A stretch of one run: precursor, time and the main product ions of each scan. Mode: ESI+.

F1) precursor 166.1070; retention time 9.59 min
m/z 124.088, intensità 100
m/z 125.080, intensità 14
m/z 148.089, intensità 4
m/z 107.061, intensità 3
m/z 149.078, intensità 2
m/z 80.951, intensità 2

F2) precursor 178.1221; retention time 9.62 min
m/z 178.124, intensità 100
m/z 119.046, intensità 12
m/z 136.088, intensità 8
m/z 120.054, intensità 5
m/z 101.094, intensità 4
m/z 143.067, intensità 4
m/z 134.091, intensità 3
m/z 137.108, intensità 3
m/z 80.053, intensità 2
m/z 96.082, intensità 2

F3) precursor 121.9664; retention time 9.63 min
m/z 122.073, intensità 100
m/z 121.967, intensità 51

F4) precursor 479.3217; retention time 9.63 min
m/z 479.329, intensità 100
m/z 98.985, intensità 20
m/z 311.135, intensità 14
m/z 221.143, intensità 10
m/z 435.352, intensità 9
m/z 422.197, intensità 8
m/z 319.224, intensità 7
m/z 308.117, intensità 6
m/z 419.230, intensità 6
m/z 477.303, intensità 6
m/z 223.056, intensità 6
m/z 390.460, intensità 6
m/z 420.984, intensità 6
m/z 477.219, intensità 6
m/z 107.967, intensità 6
m/z 315.150, intensità 6
m/z 412.944, intensità 5
m/z 80.949, intensità 5
m/z 465.374, intensità 5
m/z 432.982, intensità 5
m/z 335.061, intensità 4
m/z 340.971, intensità 4
m/z 412.152, intensità 4

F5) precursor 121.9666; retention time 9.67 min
m/z 121.969, intensità 100
m/z 82.066, intensità 36

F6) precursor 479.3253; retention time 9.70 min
m/z 479.322, intensità 100
m/z 98.983, intensità 5
m/z 465.378, intensità 5
m/z 311.143, intensità 4
m/z 282.290, intensità 4
m/z 107.967, intensità 4
m/z 89.062, intensità 3
m/z 188.905, intensità 3
m/z 476.301, intensità 3
m/z 267.171, intensità 3
m/z 256.268, intensità 3
m/z 260.982, intensità 3
m/z 368.155, intensità 3
m/z 80.950, intensità 3
m/z 172.048, intensità 3
m/z 148.050, intensità 3
m/z 419.255, intensità 3
m/z 270.310, intensità 2
m/z 109.005, intensità 2
m/z 352.168, intensità 2
m/z 353.252, intensità 2
m/z 365.952, intensità 2
m/z 476.417, intensità 2
m/z 245.113, intensità 2
m/z 408.959, intensità 2
m/z 421.120, intensità 2
m/z 171.013, intensità 2
m/z 285.946, intensità 2
m/z 418.968, intensità 2
m/z 140.906, intensità 2
m/z 309.136, intensità 2
m/z 408.881, intensità 2
m/z 343.171, intensità 2
m/z 175.030, intensità 2
m/z 195.009, intensità 2
m/z 254.047, intensità 2

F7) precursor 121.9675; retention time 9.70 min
m/z 121.968, intensità 100
m/z 82.072, intensità 19

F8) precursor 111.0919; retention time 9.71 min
m/z 111.092, intensità 100
m/z 98.005, intensità 5
m/z 109.077, intensità 4

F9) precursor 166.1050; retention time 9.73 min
m/z 124.087, intensità 100
m/z 148.088, intensità 8
m/z 125.076, intensità 5
m/z 83.064, intensità 5
m/z 150.066, intensità 3
m/z 126.069, intensità 3
m/z 126.107, intensità 3
m/z 84.045, intensità 3
m/z 145.898, intensità 3
m/z 81.043, intensità 2
m/z 85.043, intensità 2
m/z 84.068, intensità 2
m/z 126.130, intensità 2
m/z 138.137, intensità 2

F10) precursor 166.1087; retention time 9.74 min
m/z 124.088, intensità 100
m/z 84.046, intensità 7
m/z 125.081, intensità 7
m/z 83.062, intensità 5
m/z 149.071, intensità 3
m/z 84.081, intensità 2
m/z 123.092, intensità 2

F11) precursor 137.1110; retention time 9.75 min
m/z 137.108, intensità 100
m/z 110.073, intensità 22
m/z 126.900, intensità 14
m/z 97.053, intensità 12
m/z 109.079, intensità 9

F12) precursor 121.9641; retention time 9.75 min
m/z 122.070, intensità 100
m/z 121.965, intensità 96
m/z 122.097, intensità 72
m/z 121.081, intensità 22

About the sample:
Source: Homo sapiens
MS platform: maXis impact HD
Extract: 90% ethanol-water
Material: stool (fecal swab)
Method: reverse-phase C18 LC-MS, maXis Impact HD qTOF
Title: American Gut Phase 1 - Metabolomics
